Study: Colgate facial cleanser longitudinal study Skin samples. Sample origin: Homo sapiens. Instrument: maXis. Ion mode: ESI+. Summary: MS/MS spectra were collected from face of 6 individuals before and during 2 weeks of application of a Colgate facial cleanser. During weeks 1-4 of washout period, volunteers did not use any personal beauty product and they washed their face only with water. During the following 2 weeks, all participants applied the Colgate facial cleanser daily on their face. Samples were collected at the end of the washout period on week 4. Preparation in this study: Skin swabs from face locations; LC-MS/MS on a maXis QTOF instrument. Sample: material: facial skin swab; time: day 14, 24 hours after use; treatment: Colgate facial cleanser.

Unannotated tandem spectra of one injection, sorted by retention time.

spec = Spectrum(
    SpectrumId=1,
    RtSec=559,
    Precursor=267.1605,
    mz=[91.053, 133.084, 158.065, 191.181, 207.137, 209.117, 245.258, 249.116, 249.176, 250.120, 250.151, 251.164],
    abundance=[78, 80, 39, 68, 100, 49, 24, 62, 34, 59, 46, 74]
)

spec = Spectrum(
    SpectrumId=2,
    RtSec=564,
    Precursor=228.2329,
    mz=[93.071, 109.101, 151.109, 175.154, 200.976],
    abundance=[100, 80, 77, 95, 72]
)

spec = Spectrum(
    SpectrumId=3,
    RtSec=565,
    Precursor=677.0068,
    mz=[101.095, 115.074, 115.110, 116.114, 117.090, 118.093, 173.152, 174.156, 175.131, 176.133, 231.193, 233.173, 234.178, 291.216, 349.256, 350.258, 407.299, 465.339],
    abundance=[11, 11, 67, 7, 84, 6, 100, 10, 71, 7, 23, 44, 7, 29, 15, 5, 6, 7]
)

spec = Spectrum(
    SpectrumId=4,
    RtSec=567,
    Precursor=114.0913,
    mz=[113.086, 114.053, 114.091],
    abundance=[23, 11, 100]
)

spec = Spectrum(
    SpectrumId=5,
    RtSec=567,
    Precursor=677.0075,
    mz=[101.096, 115.075, 115.112, 116.116, 117.091, 118.096, 173.154, 174.156, 175.133, 176.137, 231.196, 233.175, 291.217, 292.221, 349.261, 407.300, 465.344, 523.384],
    abundance=[8, 10, 73, 7, 76, 4, 100, 9, 60, 7, 19, 47, 23, 4, 11, 7, 5, 4]
)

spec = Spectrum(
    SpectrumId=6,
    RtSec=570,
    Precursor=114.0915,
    mz=[114.058, 114.092],
    abundance=[11, 100]
)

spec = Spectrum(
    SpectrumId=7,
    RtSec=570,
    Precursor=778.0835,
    mz=[117.090, 175.986, 227.173, 235.976, 245.930, 297.935, 317.937, 351.211, 429.957, 449.962, 561.969, 581.963, 693.993, 694.995, 736.040, 737.039, 775.569, 778.085],
    abundance=[7, 5, 6, 5, 6, 6, 6, 7, 12, 8, 22, 6, 100, 19, 30, 10, 7, 43]
)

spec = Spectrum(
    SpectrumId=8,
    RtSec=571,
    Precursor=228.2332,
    mz=[142.066, 151.109, 173.142, 193.122, 221.085, 226.224],
    abundance=[29, 70, 100, 94, 17, 27]
)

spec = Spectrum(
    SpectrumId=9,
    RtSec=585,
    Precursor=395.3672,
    mz=[99.114, 121.099, 123.123, 141.088, 145.105, 160.119, 174.137, 177.110, 183.138, 197.143, 199.146, 258.194, 275.274, 313.288, 323.240, 329.322, 393.232, 395.370],
    abundance=[13, 15, 14, 18, 37, 16, 18, 18, 12, 16, 13, 16, 13, 14, 14, 17, 13, 100]
)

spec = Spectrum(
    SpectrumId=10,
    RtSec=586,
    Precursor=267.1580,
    mz=[121.103, 169.079, 183.092, 195.136, 207.176, 210.121, 249.107, 251.196],
    abundance=[54, 63, 15, 60, 55, 56, 49, 100]
)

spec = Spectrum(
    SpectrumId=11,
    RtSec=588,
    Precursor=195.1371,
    mz=[97.066, 98.067, 101.064, 123.082, 151.112, 173.138, 177.125, 195.133],
    abundance=[16, 15, 20, 10, 13, 11, 39, 100]
)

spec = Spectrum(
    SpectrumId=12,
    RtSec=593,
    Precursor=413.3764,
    mz=[97.063, 109.064, 135.078, 163.151, 166.102, 173.132, 181.158, 201.165, 219.209, 238.224, 241.200, 259.165, 269.125, 274.230, 325.292, 329.320, 395.378, 413.382],
    abundance=[9, 15, 3, 3, 3, 5, 4, 7, 3, 4, 3, 3, 3, 5, 3, 4, 4, 100]
)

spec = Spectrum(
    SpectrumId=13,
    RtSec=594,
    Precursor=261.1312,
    mz=[105.069, 184.167, 186.144, 215.176, 216.144, 219.059, 245.156, 261.129],
    abundance=[19, 21, 18, 15, 5, 18, 13, 100]
)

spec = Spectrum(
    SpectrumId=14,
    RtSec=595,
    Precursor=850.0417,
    mz=[227.933, 228.913, 277.213, 297.923, 299.926, 317.931, 319.939, 411.936, 543.958, 563.946, 589.467, 590.492, 635.956, 675.965, 788.015, 807.990, 808.994, 850.040],
    abundance=[5, 4, 4, 4, 8, 4, 6, 5, 7, 10, 10, 4, 7, 21, 4, 100, 19, 26]
)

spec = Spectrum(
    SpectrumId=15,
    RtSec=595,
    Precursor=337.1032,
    mz=[83.055, 162.126, 192.181, 204.024, 221.111, 245.188, 255.137, 269.122, 278.194, 279.148, 279.250, 335.221, 335.333, 337.102],
    abundance=[3, 3, 8, 8, 6, 9, 5, 11, 9, 6, 9, 5, 6, 100]
)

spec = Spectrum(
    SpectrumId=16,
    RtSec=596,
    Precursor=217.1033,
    mz=[90.978, 148.937, 174.118, 217.105],
    abundance=[6, 6, 10, 100]
)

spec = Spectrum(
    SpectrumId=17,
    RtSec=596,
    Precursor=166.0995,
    mz=[107.062, 124.088, 125.083, 149.080, 166.100],
    abundance=[18, 33, 13, 17, 100]
)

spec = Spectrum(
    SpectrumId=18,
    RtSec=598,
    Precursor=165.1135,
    mz=[118.965, 124.957, 144.010, 148.088, 165.112],
    abundance=[14, 11, 6, 21, 100]
)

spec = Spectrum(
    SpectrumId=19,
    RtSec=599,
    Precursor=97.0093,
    mz=[84.943, 86.506],
    abundance=[42, 100]
)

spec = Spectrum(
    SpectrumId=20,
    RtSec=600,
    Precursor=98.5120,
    mz=[83.893, 86.006, 87.004, 88.002, 90.010, 95.952, 96.009, 97.008],
    abundance=[9, 9, 100, 5, 11, 10, 35, 15]
)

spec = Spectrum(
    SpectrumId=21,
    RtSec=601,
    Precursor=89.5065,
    mz=[79.021, 81.937, 82.996, 87.004],
    abundance=[3, 2, 3, 100]
)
